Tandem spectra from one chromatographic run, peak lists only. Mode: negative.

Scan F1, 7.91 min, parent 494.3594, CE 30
strong (>30%): 96.9600
medium (5-30%): 148.8299

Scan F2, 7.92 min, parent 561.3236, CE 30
strong (>30%): 493.3359
weak (<5%): 96.9600

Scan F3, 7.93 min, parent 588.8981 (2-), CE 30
strong (>30%): 112.9855 180.9730 248.9606
medium (5-30%): 173.4844 316.9479
weak (<5%): 148.3744 213.7339 283.4778 486.3224 516.2119 592.2872 775.5486

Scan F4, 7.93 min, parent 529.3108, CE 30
strong (>30%): 311.2958 529.3071
medium (5-30%): 312.2992 313.3020
weak (<5%): 79.9571 81.9529 132.9189 200.2235 216.7943 217.8435 232.0566 311.2752 449.3549 468.9938

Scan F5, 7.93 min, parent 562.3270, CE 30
strong (>30%): 494.3391
medium (5-30%): 493.3371
weak (<5%): 96.9598

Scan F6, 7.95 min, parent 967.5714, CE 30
strong (>30%): 655.4232
medium (5-30%): 82.9999 91.0844 115.9327 188.8477 199.8002 221.1552 224.1700 312.3788 347.2241 409.3461 437.2595 446.4216 468.1007

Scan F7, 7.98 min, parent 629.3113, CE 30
strong (>30%): 493.3360
medium (5-30%): 561.3222

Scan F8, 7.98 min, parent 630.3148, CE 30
strong (>30%): 494.3388
medium (5-30%): 493.3362 562.3265
weak (<5%): 85.9304 133.1372 268.8813 439.2734 462.2346 489.6904 499.7977 524.0244 547.6591

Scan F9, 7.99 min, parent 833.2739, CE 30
strong (>30%): 493.3359 561.3237
medium (5-30%): 112.9857
weak (<5%): 84.9046 111.1485 160.8800 288.1896 305.9514 525.5573 804.2239

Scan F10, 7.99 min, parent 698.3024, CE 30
strong (>30%): 494.3387
medium (5-30%): 409.8143 493.3354 562.3284
weak (<5%): 111.0200 204.1305 232.9033 290.7685 371.7949 372.2763 444.2573

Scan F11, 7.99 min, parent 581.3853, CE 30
strong (>30%): 104.9535 284.0693 313.1084 581.3845
medium (5-30%): 112.9853 172.9411 237.9804 240.9285 277.1218 405.8850 440.4122 444.5239 469.7458 565.1898

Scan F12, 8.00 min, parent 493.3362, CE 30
strong (>30%): 493.3360
medium (5-30%): 96.9600

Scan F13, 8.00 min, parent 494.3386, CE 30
strong (>30%): 494.3389
medium (5-30%): 96.9600

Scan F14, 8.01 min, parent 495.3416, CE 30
strong (>30%): 495.3380
medium (5-30%): 96.9600 98.9559
weak (<5%): 104.8486 115.9444 141.0259 217.7845 336.9400 411.3850 467.8900 470.0352

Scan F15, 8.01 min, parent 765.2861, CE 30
strong (>30%): 493.3360
medium (5-30%): 561.3239
weak (<5%): 112.9855 493.2943

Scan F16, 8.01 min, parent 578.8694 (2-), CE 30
strong (>30%): 102.9568 170.9444 173.4881 238.9319 306.9202 493.3358
medium (5-30%): 109.3091 112.9852 164.9605 180.9726 209.9089 248.9605 774.1257 960.9473

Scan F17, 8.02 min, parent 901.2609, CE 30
strong (>30%): 493.3360 561.3243
medium (5-30%): 112.9852 131.8277 221.0034 242.1697 334.3084 406.9818 412.3033 611.3482 637.3149

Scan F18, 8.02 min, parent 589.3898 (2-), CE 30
strong (>30%): 112.9855 180.9731 248.9606 277.1229
medium (5-30%): 173.4860 279.2333 283.2650 291.1961 295.2267 309.2071 316.9481 493.3367
weak (<5%): 130.0329 259.1121

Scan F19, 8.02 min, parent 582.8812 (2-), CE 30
strong (>30%): 173.4867 174.9561 242.9439
medium (5-30%): 130.3558 298.6233 310.9311 313.1094 314.1120 365.2375 406.6857 448.5852 503.4137 584.7341 1145.7151

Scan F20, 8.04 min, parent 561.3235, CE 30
strong (>30%): 493.3360
weak (<5%): 96.9600

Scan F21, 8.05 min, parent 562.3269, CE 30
strong (>30%): 494.3390
weak (<5%): 96.9598 493.3362

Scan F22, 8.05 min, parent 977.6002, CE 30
strong (>30%): 437.2558 655.4222
medium (5-30%): 153.9801 182.9934 193.0541 277.1808 298.7061 347.2236 446.0757 461.5425 630.5125 646.6748 717.6470 928.6648

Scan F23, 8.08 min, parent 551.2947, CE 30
strong (>30%): 493.3364
medium (5-30%): 91.8837 105.8894 147.9415 219.0245 276.9378 520.1616 551.2971
weak (<5%): 76.9311

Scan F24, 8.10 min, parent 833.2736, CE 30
strong (>30%): 493.3358 561.3226
medium (5-30%): 112.9856 409.7467 802.1248
weak (<5%): 109.9390 119.9218 181.1796 526.3600 541.8506 581.7698 662.3651 679.8631

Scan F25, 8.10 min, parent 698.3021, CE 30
strong (>30%): 494.3385
medium (5-30%): 130.8472 160.9760 493.3375 562.3295 673.0697
weak (<5%): 78.9317 672.9999

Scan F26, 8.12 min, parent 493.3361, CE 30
strong (>30%): 493.3360
medium (5-30%): 96.9600

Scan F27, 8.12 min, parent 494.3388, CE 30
strong (>30%): 494.3392
medium (5-30%): 96.9600
weak (<5%): 173.4866

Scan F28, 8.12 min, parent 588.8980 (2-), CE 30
strong (>30%): 112.9855 180.9731 248.9606
medium (5-30%): 173.4913 316.9481
weak (<5%): 173.4823

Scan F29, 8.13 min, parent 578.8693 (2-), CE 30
strong (>30%): 102.9567 238.9316 306.9194
medium (5-30%): 112.9851 170.9441 173.4865 180.9728 248.9601 493.3359
weak (<5%): 430.9382 534.3432 655.1492 662.3781 832.9877

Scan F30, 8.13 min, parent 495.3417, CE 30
strong (>30%): 495.3436
medium (5-30%): 96.9600 98.9557
weak (<5%): 90.8948 98.9643 99.8889 247.9127 405.8126 405.8997 471.9894 475.7715

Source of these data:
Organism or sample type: Helicoverpa armigera
Acquired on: Thermo Fusion Tribrid Orbitrap
Study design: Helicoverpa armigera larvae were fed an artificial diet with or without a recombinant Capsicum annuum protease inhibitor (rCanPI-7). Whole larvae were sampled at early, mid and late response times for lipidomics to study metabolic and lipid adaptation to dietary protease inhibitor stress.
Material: whole larvae
Medium: artificial diet
Method: negative mode
Treatment: artificial diet (control)
Time: mid response (12-24 h)
Study: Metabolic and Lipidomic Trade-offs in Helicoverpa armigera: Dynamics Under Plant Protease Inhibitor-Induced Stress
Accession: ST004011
